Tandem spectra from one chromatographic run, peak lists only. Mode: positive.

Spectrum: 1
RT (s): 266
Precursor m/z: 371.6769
Ion m/z	I(rel) [%]
257.115	2.5
285.144	4.0
326.663	2.5
327.149	2.5
327.656	10.1
340.663	5.2
349.664	8.6
362.674	4.2
369.152	2.7
371.677	100.0
END

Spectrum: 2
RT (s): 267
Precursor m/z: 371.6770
Ion m/z	I(rel) [%]
181.047	6.7
259.880	6.7
298.149	6.1
299.142	15.9
327.156	11.7
328.157	7.9
340.661	11.4
343.094	8.5
354.890	12.5
371.675	100.0
END

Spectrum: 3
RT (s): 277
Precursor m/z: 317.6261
Ion m/z	I(rel) [%]
149.061	44.4
213.086	42.4
229.101	70.8
238.105	58.3
243.101	64.9
252.102	48.3
283.105	100.0
295.113	80.8
297.114	47.0
309.109	45.0
END

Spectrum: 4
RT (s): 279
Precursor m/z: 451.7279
Ion m/z	I(rel) [%]
237.051	4.9
267.124	3.8
268.115	4.0
310.153	7.5
318.153	3.3
368.185	4.3
388.891	7.2
405.128	4.4
438.231	5.8
451.728	100.0
END

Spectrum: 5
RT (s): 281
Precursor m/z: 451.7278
Ion m/z	I(rel) [%]
130.065	6.1
295.153	5.2
310.153	4.2
345.666	6.2
402.703	16.2
403.202	4.3
424.859	4.6
437.730	10.2
438.230	4.6
451.728	100.0
END

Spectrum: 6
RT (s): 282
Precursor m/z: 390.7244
Ion m/z	I(rel) [%]
86.095	100.0
129.067	21.5
130.066	23.6
159.090	24.0
256.151	82.3
284.144	42.6
349.143	21.9
355.211	30.0
370.879	24.9
376.464	20.7
END

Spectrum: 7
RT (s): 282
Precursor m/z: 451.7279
Ion m/z	I(rel) [%]
130.065	7.5
245.108	7.8
318.673	4.5
345.663	5.9
381.184	5.2
402.707	7.1
403.207	14.6
409.705	6.5
429.114	4.5
451.728	100.0
END

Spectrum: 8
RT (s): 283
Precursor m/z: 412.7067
Ion m/z	I(rel) [%]
130.066	18.1
131.070	3.5
331.675	2.9
370.885	4.2
388.895	5.0
410.107	3.4
410.200	100.0
410.701	35.6
411.199	6.4
412.706	4.9
END

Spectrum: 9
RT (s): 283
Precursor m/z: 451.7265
Ion m/z	I(rel) [%]
235.092	6.0
267.141	5.5
352.674	4.8
366.685	4.0
388.893	3.7
392.163	4.7
402.699	6.5
437.727	10.4
438.230	4.0
451.727	100.0
END

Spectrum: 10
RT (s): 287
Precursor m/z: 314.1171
Ion m/z	I(rel) [%]
123.083	8.8
149.059	26.8
159.118	8.9
247.055	8.4
250.115	7.5
273.087	17.5
282.094	100.0
291.101	8.0
294.100	14.1
307.132	9.1
END

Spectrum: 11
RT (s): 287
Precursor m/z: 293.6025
Ion m/z	I(rel) [%]
173.096	10.2
174.058	10.2
193.055	10.5
203.087	12.3
234.956	15.4
251.070	31.0
252.089	13.9
264.088	13.0
269.080	15.4
282.098	100.0
END

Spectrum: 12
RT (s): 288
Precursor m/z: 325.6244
Ion m/z	I(rel) [%]
152.955	62.1
155.086	66.7
187.039	62.1
192.094	63.6
217.049	63.6
282.096	80.3
283.702	60.6
297.112	100.0
302.091	69.7
313.045	57.6
END

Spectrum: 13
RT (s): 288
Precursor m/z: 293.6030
Ion m/z	I(rel) [%]
203.061	23.1
219.078	29.6
238.108	24.2
243.052	31.7
251.066	42.5
252.066	23.1
269.077	33.9
282.094	100.0
290.086	25.3
291.109	24.7
END

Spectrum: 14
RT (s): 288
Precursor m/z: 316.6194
Ion m/z	I(rel) [%]
149.060	11.1
260.097	8.3
268.095	7.3
273.090	23.1
282.096	100.0
283.100	12.2
285.095	6.6
291.101	13.1
294.104	26.6
305.110	8.8
END

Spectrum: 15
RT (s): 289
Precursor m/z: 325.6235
Ion m/z	I(rel) [%]
107.990	39.5
117.092	38.3
192.076	34.6
205.793	42.0
233.035	44.4
271.099	56.8
285.109	43.2
294.105	100.0
297.116	59.3
321.084	38.3
END

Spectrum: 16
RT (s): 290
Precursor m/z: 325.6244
Ion m/z	I(rel) [%]
203.041	47.9
211.077	100.0
222.041	56.3
234.061	60.5
239.070	98.6
253.087	91.6
259.094	70.4
271.097	78.9
272.102	47.9
285.107	78.9
END

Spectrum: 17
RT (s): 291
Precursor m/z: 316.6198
Ion m/z	I(rel) [%]
149.057	46.1
169.119	14.8
184.087	14.0
199.076	17.3
213.054	16.9
216.968	17.7
273.091	14.4
282.095	100.0
282.187	15.6
294.077	16.5
END

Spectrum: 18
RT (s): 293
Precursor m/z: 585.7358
Ion m/z	I(rel) [%]
130.065	8.6
170.061	5.2
248.095	3.7
257.098	3.8
346.122	3.6
493.203	4.5
529.153	4.5
536.733	3.7
579.750	3.8
585.734	100.0
END

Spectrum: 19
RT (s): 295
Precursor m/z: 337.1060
Ion m/z	I(rel) [%]
136.009	7.6
197.017	8.2
274.889	7.1
294.872	16.9
294.913	10.1
309.067	8.7
313.003	7.6
317.841	7.4
319.895	13.4
337.108	100.0
END

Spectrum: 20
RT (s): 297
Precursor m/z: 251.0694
Ion m/z	I(rel) [%]
110.974	7.4
170.042	10.6
198.993	6.7
211.932	8.0
212.943	7.0
219.821	8.0
220.962	10.3
229.998	7.4
247.915	10.6
251.072	100.0
END

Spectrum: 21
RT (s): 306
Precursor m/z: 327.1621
Ion m/z	I(rel) [%]
225.057	9.8
229.087	8.9
239.071	44.1
255.065	9.2
265.095	7.4
271.093	31.8
275.165	8.9
299.926	7.6
306.979	9.2
327.163	100.0
END

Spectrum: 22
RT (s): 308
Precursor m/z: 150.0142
Ion m/z	I(rel) [%]
107.081	5.3
122.994	7.3
132.003	11.2
142.055	14.6
142.188	7.3
150.017	100.0
END

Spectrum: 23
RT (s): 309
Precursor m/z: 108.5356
Ion m/z	I(rel) [%]
86.010	100.0
87.000	42.8
96.006	100.0
99.012	57.1
105.001	44.4
END

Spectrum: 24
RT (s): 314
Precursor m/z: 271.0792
Ion m/z	I(rel) [%]
147.024	39.6
213.039	41.7
233.039	100.0
236.015	73.6
246.043	57.1
249.075	38.5
251.043	45.0
252.064	50.5
256.057	40.6
268.307	56.1
END

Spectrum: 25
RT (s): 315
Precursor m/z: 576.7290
Ion m/z	I(rel) [%]
130.067	20.2
131.073	12.1
187.096	15.5
350.145	10.5
484.689	11.1
493.224	15.3
537.210	90.5
538.213	20.0
559.295	11.3
576.730	100.0
END

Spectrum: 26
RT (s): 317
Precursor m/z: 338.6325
Ion m/z	I(rel) [%]
98.976	72.8
134.996	42.8
153.008	34.8
158.013	48.9
176.024	68.5
216.112	42.8
234.092	58.7
243.095	74.2
273.106	45.2
337.106	100.0
END

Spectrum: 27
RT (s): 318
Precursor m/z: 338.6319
Ion m/z	I(rel) [%]
98.977	46.1
135.081	42.5
158.009	32.7
225.099	23.7
234.088	24.6
243.097	39.4
252.106	24.6
273.106	30.4
304.109	31.0
337.102	100.0
END

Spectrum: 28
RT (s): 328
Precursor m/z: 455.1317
Ion m/z	I(rel) [%]
296.889	9.0
300.933	8.7
320.871	8.7
360.098	12.0
370.883	11.5
388.899	36.3
414.311	9.0
425.084	10.7
432.108	9.0
455.138	100.0
END

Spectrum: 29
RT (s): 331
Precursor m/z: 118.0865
Ion m/z	I(rel) [%]
103.992	12.1
118.086	100.0
END

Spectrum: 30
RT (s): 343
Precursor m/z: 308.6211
Ion m/z	I(rel) [%]
184.875	15.7
187.114	16.2
208.084	17.0
216.096	15.7
225.087	26.6
234.092	65.1
243.098	48.9
249.120	18.8
252.103	100.0
265.092	24.5
END

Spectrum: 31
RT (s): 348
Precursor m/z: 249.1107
Ion m/z	I(rel) [%]
156.981	5.0
172.849	7.1
205.091	4.8
226.002	4.6
226.051	4.4
227.954	4.4
231.999	5.4
233.031	5.4
245.965	4.6
249.111	100.0
END

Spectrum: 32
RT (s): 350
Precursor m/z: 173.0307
Ion m/z	I(rel) [%]
125.028	12.4
131.996	10.1
141.061	7.8
143.966	11.5
150.015	100.0
151.015	10.6
152.030	27.2
155.112	13.4
156.959	9.7
170.048	14.7
END

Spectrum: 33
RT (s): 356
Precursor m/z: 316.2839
Ion m/z	I(rel) [%]
149.059	84.1
186.926	27.4
197.161	33.6
209.031	27.4
219.220	26.6
233.038	26.6
280.260	47.8
298.270	100.0
299.276	26.6
299.908	23.9
END

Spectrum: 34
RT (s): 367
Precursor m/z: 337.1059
Ion m/z	I(rel) [%]
229.084	16.1
241.094	6.7
269.921	6.3
294.920	8.0
306.111	6.1
308.910	10.0
310.070	6.1
312.928	8.4
335.220	7.3
337.105	100.0
END

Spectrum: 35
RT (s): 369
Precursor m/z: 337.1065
Ion m/z	I(rel) [%]
158.021	8.4
164.084	7.8
231.118	6.9
264.081	6.9
294.912	6.9
310.078	12.0
312.901	6.9
312.936	8.6
335.220	7.1
337.106	100.0
END

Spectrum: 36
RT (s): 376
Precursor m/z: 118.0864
Ion m/z	I(rel) [%]
117.037	7.7
117.979	5.0
118.086	100.0
END

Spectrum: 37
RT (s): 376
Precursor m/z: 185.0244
Ion m/z	I(rel) [%]
133.044	63.5
133.980	82.7
142.990	86.5
161.036	92.3
163.964	57.7
167.062	100.0
170.042	61.5
173.043	67.3
174.978	67.3
179.046	86.5
END

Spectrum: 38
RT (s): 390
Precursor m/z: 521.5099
Ion m/z	I(rel) [%]
104.106	10.8
125.000	11.5
184.075	100.0
185.076	12.8
498.491	26.3
507.502	59.3
508.000	15.1
518.322	64.5
519.272	10.3
519.333	39.8
END

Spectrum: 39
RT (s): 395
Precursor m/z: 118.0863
Ion m/z	I(rel) [%]
106.036	10.3
118.087	100.0
END

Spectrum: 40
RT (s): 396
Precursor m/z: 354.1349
Ion m/z	I(rel) [%]
141.017	8.1
158.964	7.2
281.075	8.5
284.058	14.2
285.060	9.1
288.926	9.4
322.104	8.3
339.109	11.8
349.064	15.7
354.137	100.0
END

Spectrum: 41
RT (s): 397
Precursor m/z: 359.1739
Ion m/z	I(rel) [%]
156.038	9.8
168.042	7.2
183.107	5.7
228.044	8.8
237.060	16.5
259.095	6.1
278.153	10.3
293.055	4.8
337.210	5.5
359.175	100.0
END

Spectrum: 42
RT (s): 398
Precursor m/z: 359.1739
Ion m/z	I(rel) [%]
131.003	3.7
156.036	4.9
177.001	2.5
191.040	2.7
228.060	3.2
263.197	2.4
293.058	2.4
311.921	3.0
337.203	2.4
359.174	100.0
END

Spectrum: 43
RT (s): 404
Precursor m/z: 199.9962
Ion m/z	I(rel) [%]
106.992	14.4
116.977	18.3
154.982	15.3
167.034	14.8
176.977	100.0
177.076	13.1
185.050	34.1
194.052	21.0
194.991	15.3
199.996	83.8
END

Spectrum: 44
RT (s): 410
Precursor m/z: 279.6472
Ion m/z	I(rel) [%]
149.025	10.6
156.038	26.9
184.073	13.1
231.935	11.1
240.100	67.4
241.105	13.5
252.917	12.8
254.945	10.3
277.138	32.5
278.141	100.0
END

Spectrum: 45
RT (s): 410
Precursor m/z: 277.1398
Ion m/z	I(rel) [%]
131.004	6.2
147.035	4.4
149.015	5.0
156.036	31.2
191.018	7.2
229.996	8.4
234.950	6.3
248.012	6.2
252.965	6.3
277.139	100.0
END

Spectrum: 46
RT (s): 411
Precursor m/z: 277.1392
Ion m/z	I(rel) [%]
130.994	3.7
147.032	5.7
149.011	4.4
156.035	22.6
177.011	3.2
203.023	3.5
229.995	9.0
234.948	2.5
252.951	2.6
277.139	100.0
END

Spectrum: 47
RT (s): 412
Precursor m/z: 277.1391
Ion m/z	I(rel) [%]
99.990	20.3
149.015	14.5
156.035	29.4
216.966	8.7
229.993	29.2
234.951	28.8
253.016	14.9
257.966	9.9
264.077	10.3
277.141	100.0
END

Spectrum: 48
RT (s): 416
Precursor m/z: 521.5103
Ion m/z	I(rel) [%]
104.107	24.5
184.073	100.0
265.083	5.6
297.891	5.6
317.123	6.7
347.979	5.4
395.368	5.6
502.330	8.4
507.504	22.4
507.986	5.4
END

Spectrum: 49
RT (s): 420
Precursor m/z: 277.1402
Ion m/z	I(rel) [%]
81.072	11.1
150.037	10.8
212.922	12.5
216.968	25.4
229.998	54.8
247.152	11.8
250.951	11.5
252.961	19.7
257.067	11.5
277.138	100.0
END

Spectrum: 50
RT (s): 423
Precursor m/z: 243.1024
Ion m/z	I(rel) [%]
131.051	17.5
159.050	14.0
168.113	13.6
189.056	43.8
205.152	14.5
213.055	13.6
219.083	12.3
220.962	12.3
230.938	14.9
243.105	100.0
END

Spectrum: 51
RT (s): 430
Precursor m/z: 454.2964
Ion m/z	I(rel) [%]
239.099	8.2
282.287	16.4
313.271	100.0
314.273	17.0
360.869	8.5
390.888	11.0
410.263	10.1
431.083	8.2
436.277	24.7
454.298	74.3
END

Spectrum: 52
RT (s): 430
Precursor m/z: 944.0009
Ion m/z	I(rel) [%]
221.200	14.3
365.292	15.7
556.735	16.2
576.731	13.8
698.936	15.2
752.295	15.2
825.642	13.8
854.058	13.8
882.502	13.3
944.004	100.0
END

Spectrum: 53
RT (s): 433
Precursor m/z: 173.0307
Ion m/z	I(rel) [%]
88.013	8.8
130.963	12.5
132.004	6.1
132.933	4.1
133.979	9.2
150.015	100.0
161.015	12.2
161.041	11.2
162.007	5.8
170.043	6.1
END

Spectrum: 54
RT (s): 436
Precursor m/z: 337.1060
Ion m/z	I(rel) [%]
153.057	8.1
195.117	7.6
201.099	11.6
284.938	7.6
286.169	9.5
295.897	8.1
308.909	17.8
312.925	12.2
328.932	7.8
337.108	100.0
END

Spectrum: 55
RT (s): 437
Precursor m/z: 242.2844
Ion m/z	I(rel) [%]
131.050	100.0
131.084	41.0
143.048	39.7
189.051	29.5
210.076	43.6
211.927	53.8
212.089	44.9
215.056	25.6
221.044	29.5
221.924	39.7
END

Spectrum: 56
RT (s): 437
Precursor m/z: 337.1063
Ion m/z	I(rel) [%]
106.089	7.4
175.920	8.5
225.091	9.8
252.940	7.7
255.149	8.8
261.965	12.5
289.112	8.5
318.941	8.8
319.056	8.5
337.108	100.0
END

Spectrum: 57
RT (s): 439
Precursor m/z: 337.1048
Ion m/z	I(rel) [%]
185.990	7.8
200.945	9.0
206.892	9.8
232.122	11.0
261.918	9.0
304.912	9.8
312.913	7.5
324.996	6.9
330.910	12.4
337.109	100.0
END

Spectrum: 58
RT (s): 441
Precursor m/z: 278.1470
Ion m/z	I(rel) [%]
110.976	8.8
128.951	8.5
137.135	14.6
149.013	16.8
156.039	36.3
174.067	8.5
202.944	8.5
230.943	11.9
235.055	10.4
278.147	100.0
END

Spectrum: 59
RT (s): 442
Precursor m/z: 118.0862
Ion m/z	I(rel) [%]
106.024	6.1
118.086	100.0
END

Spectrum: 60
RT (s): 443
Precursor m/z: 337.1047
Ion m/z	I(rel) [%]
123.116	9.2
195.134	8.7
273.095	10.9
306.672	8.1
312.903	9.2
319.917	8.1
326.923	10.9
330.101	10.1
335.260	41.6
337.105	100.0
END

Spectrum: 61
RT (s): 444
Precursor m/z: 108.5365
Ion m/z	I(rel) [%]
77.999	70.7
86.009	37.9
87.003	100.0
96.010	60.4
98.012	63.8
END

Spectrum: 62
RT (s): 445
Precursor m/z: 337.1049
Ion m/z	I(rel) [%]
136.120	7.7
253.930	6.3
254.881	6.3
276.915	7.0
292.969	6.3
304.041	6.8
315.892	6.8
334.072	7.0
335.262	36.7
337.106	100.0
END

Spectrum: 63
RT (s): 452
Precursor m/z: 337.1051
Ion m/z	I(rel) [%]
124.119	10.3
127.081	11.1
242.918	11.4
256.892	13.3
298.928	12.5
308.913	12.2
310.071	9.2
314.931	13.6
331.385	10.7
337.109	100.0
END

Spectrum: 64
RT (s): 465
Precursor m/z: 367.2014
Ion m/z	I(rel) [%]
98.987	36.6
124.937	10.8
147.044	11.2
163.038	10.8
176.983	18.5
213.047	12.9
244.960	14.7
285.134	11.2
292.089	11.6
367.201	100.0
END

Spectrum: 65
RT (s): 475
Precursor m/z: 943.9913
Ion m/z	I(rel) [%]
570.274	11.2
591.193	10.8
597.669	13.1
639.661	13.5
739.688	12.7
743.222	12.0
743.361	13.9
763.053	12.0
831.656	11.2
944.001	100.0
END

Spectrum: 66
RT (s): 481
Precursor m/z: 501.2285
Ion m/z	I(rel) [%]
182.947	13.9
200.984	14.7
218.999	24.6
257.002	13.5
337.204	29.4
378.383	12.7
380.224	14.3
415.185	13.5
473.196	33.3
501.231	100.0
END

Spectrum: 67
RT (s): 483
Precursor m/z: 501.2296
Ion m/z	I(rel) [%]
154.930	14.9
182.976	13.0
200.984	13.0
218.995	15.6
236.152	17.8
336.906	13.0
337.206	26.7
433.205	14.0
485.729	13.0
501.234	100.0
END

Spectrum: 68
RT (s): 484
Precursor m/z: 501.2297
Ion m/z	I(rel) [%]
136.931	40.3
190.967	21.7
200.984	34.5
218.994	36.3
257.015	26.1
275.023	25.2
337.210	32.7
338.209	25.2
457.216	22.6
501.226	100.0
END

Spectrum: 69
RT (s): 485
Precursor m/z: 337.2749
Ion m/z	I(rel) [%]
81.069	15.5
121.097	10.6
169.094	14.3
208.923	11.3
237.141	13.6
263.229	11.3
306.104	11.3
312.096	10.2
326.931	10.2
337.277	100.0
END

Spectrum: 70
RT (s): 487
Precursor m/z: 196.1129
Ion m/z	I(rel) [%]
93.067	19.5
152.031	24.5
161.036	23.4
167.021	48.2
170.038	28.4
174.976	100.0
179.050	18.7
182.048	17.5
193.058	65.4
196.109	38.5
END

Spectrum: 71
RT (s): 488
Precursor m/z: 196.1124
Ion m/z	I(rel) [%]
107.083	32.3
149.016	48.8
152.031	34.2
161.033	29.3
167.026	31.7
170.043	79.2
174.971	100.0
192.985	50.6
193.062	48.8
196.110	36.0
END

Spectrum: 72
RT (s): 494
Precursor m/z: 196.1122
Ion m/z	I(rel) [%]
139.029	17.5
152.032	25.8
154.025	14.3
161.036	42.4
167.021	22.6
170.042	100.0
174.974	82.5
176.040	14.3
193.062	39.6
194.060	17.1
END

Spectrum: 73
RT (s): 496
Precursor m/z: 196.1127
Ion m/z	I(rel) [%]
147.039	16.0
149.013	19.7
161.037	46.9
170.044	26.3
174.975	100.0
179.049	39.4
185.069	17.4
189.114	15.5
193.056	62.5
196.111	31.9
END

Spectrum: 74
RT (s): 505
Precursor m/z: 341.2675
Ion m/z	I(rel) [%]
199.964	6.7
212.923	5.1
248.908	4.9
251.060	5.8
274.944	6.0
281.071	5.8
282.902	5.6
310.907	4.7
319.910	6.0
341.268	100.0
END

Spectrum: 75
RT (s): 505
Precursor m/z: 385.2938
Ion m/z	I(rel) [%]
243.111	5.0
297.893	5.3
314.885	5.3
317.919	5.0
331.042	5.5
347.893	7.6
366.118	5.5
366.331	12.5
379.203	5.3
385.291	100.0
END

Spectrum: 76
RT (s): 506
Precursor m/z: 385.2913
Ion m/z	I(rel) [%]
250.944	11.9
303.056	11.6
309.925	9.5
317.245	9.8
346.035	9.5
346.891	10.5
361.059	9.5
362.080	9.5
366.116	10.9
385.295	100.0
END

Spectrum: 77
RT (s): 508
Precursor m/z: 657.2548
Ion m/z	I(rel) [%]
410.823	15.7
439.133	17.5
441.195	20.2
468.181	20.2
481.149	15.7
482.150	20.2
569.230	22.0
570.235	18.8
597.234	100.0
598.238	16.1
END

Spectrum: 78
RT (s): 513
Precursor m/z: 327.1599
Ion m/z	I(rel) [%]
232.068	14.1
235.109	14.5
239.070	25.7
259.103	23.2
267.070	16.6
271.102	14.9
285.109	23.7
297.115	24.5
313.912	22.8
327.164	100.0
END

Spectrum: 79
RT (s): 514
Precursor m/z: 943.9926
Ion m/z	I(rel) [%]
514.263	14.1
576.790	11.0
586.318	11.9
632.649	13.7
635.070	11.9
656.797	18.1
689.044	12.8
723.647	14.1
847.731	11.9
943.982	100.0
END

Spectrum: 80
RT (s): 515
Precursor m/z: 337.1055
Ion m/z	I(rel) [%]
79.022	8.6
188.988	9.3
193.199	10.0
289.999	9.0
309.176	14.0
322.994	14.7
325.363	9.7
326.924	11.1
335.270	12.2
337.101	100.0
END

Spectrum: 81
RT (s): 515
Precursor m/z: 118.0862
Ion m/z	I(rel) [%]
117.868	4.0
117.955	11.6
117.977	6.3
118.085	100.0
END

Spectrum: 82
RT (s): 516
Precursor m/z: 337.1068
Ion m/z	I(rel) [%]
159.002	10.0
240.825	9.3
243.873	9.3
285.066	9.3
296.868	10.0
296.890	9.3
296.938	11.7
300.914	10.3
309.904	11.7
337.105	100.0
END

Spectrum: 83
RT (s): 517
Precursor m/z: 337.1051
Ion m/z	I(rel) [%]
240.065	8.8
266.120	8.4
272.872	11.7
281.913	9.7
290.057	10.1
290.900	9.7
296.058	9.1
302.362	8.4
308.880	8.4
337.105	100.0
END

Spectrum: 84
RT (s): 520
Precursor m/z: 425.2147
Ion m/z	I(rel) [%]
183.046	9.2
191.146	12.6
230.934	12.6
293.867	10.2
322.910	11.3
331.040	13.0
357.727	11.3
378.885	10.9
405.332	12.6
425.214	100.0
END

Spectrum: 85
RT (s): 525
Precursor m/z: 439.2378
Ion m/z	I(rel) [%]
127.016	27.2
183.041	48.5
229.081	12.3
313.276	100.0
314.281	28.5
315.282	14.6
337.210	34.9
398.856	13.1
421.279	20.0
439.235	26.7
END

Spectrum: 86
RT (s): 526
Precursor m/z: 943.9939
Ion m/z	I(rel) [%]
140.063	16.1
452.022	10.7
485.235	12.4
513.364	11.2
517.802	11.6
522.278	12.0
713.228	14.5
714.227	14.1
827.636	12.4
943.997	100.0
END

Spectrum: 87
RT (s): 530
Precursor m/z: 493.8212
Ion m/z	I(rel) [%]
267.173	2.2
301.677	1.9
316.204	1.9
366.740	2.8
411.204	2.0
420.340	1.9
427.176	2.1
465.802	2.7
480.676	1.9
493.824	100.0
END

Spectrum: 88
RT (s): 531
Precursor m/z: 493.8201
Ion m/z	I(rel) [%]
265.096	4.0
296.680	4.9
309.914	3.6
329.728	3.8
366.743	6.5
423.285	5.6
438.902	4.9
457.498	4.2
479.829	6.6
493.823	100.0
END

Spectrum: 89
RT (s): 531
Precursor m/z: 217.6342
Ion m/z	I(rel) [%]
95.083	13.6
131.002	48.9
149.013	66.5
167.021	20.8
169.142	13.3
179.050	13.3
197.118	44.8
198.119	15.0
206.126	100.0
215.126	16.5
END

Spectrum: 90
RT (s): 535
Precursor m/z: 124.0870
Ion m/z	I(rel) [%]
83.054	3.4
124.086	100.0
END

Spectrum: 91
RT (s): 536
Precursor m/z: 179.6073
Ion m/z	I(rel) [%]
79.057	6.6
81.073	11.1
105.029	6.6
121.100	9.8
135.055	7.0
137.128	7.0
159.095	13.0
168.100	100.0
177.103	63.0
177.217	10.4
END

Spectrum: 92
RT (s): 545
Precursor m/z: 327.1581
Ion m/z	I(rel) [%]
177.049	48.6
195.100	35.7
210.064	41.4
239.072	100.0
244.113	55.7
271.096	37.2
285.113	58.6
299.241	42.9
299.900	38.6
302.995	51.4
END

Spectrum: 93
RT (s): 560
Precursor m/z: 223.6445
Ion m/z	I(rel) [%]
81.068	12.5
83.076	13.8
85.101	19.6
146.102	14.7
149.013	57.1
168.029	11.2
172.028	12.5
203.131	13.4
212.135	100.0
221.144	14.3
END

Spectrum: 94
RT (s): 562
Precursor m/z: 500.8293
Ion m/z	I(rel) [%]
289.196	3.0
297.691	4.1
317.209	3.2
359.172	3.7
373.771	3.7
374.252	3.6
430.293	4.5
435.219	3.1
491.822	3.4
500.829	100.0
END

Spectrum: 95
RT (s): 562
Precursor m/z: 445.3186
Ion m/z	I(rel) [%]
111.043	8.1
115.077	7.3
187.082	10.6
187.099	7.3
241.086	6.9
241.217	100.0
242.219	21.4
332.853	7.7
349.220	7.7
427.319	18.7
END

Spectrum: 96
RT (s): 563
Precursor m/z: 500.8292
Ion m/z	I(rel) [%]
279.167	2.3
293.683	2.2
317.206	4.7
317.704	1.7
373.747	5.8
374.257	1.8
430.283	1.8
486.831	1.8
487.332	2.8
500.830	100.0
END

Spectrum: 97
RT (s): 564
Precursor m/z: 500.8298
Ion m/z	I(rel) [%]
261.158	1.8
317.202	3.0
345.237	2.1
374.251	1.6
388.245	1.6
401.784	1.8
430.290	3.5
444.293	2.0
486.826	3.6
500.830	100.0
END

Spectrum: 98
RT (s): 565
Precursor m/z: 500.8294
Ion m/z	I(rel) [%]
135.116	3.7
288.697	3.3
345.245	3.6
371.390	3.2
401.773	3.4
415.801	3.6
431.251	4.1
431.770	3.4
459.354	3.6
500.832	100.0
END

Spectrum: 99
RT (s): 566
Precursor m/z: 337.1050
Ion m/z	I(rel) [%]
124.089	10.9
179.020	12.3
214.085	15.2
219.062	11.2
223.939	12.3
251.105	16.3
286.999	11.2
297.898	13.4
314.801	11.2
337.105	100.0
END

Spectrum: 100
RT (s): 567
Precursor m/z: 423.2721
Ion m/z	I(rel) [%]
229.143	9.1
328.844	6.8
333.076	6.2
345.954	7.2
347.903	6.8
368.326	8.2
368.870	9.7
380.926	6.6
421.256	12.0
423.272	100.0
END

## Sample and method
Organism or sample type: Citrus sinensis
MS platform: maXis 4G
Preparation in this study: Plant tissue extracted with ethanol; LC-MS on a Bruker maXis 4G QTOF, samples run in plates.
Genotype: rootstock: Swingle
Strain: Hamlin
Material: Budwood
Hlb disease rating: 3
Title: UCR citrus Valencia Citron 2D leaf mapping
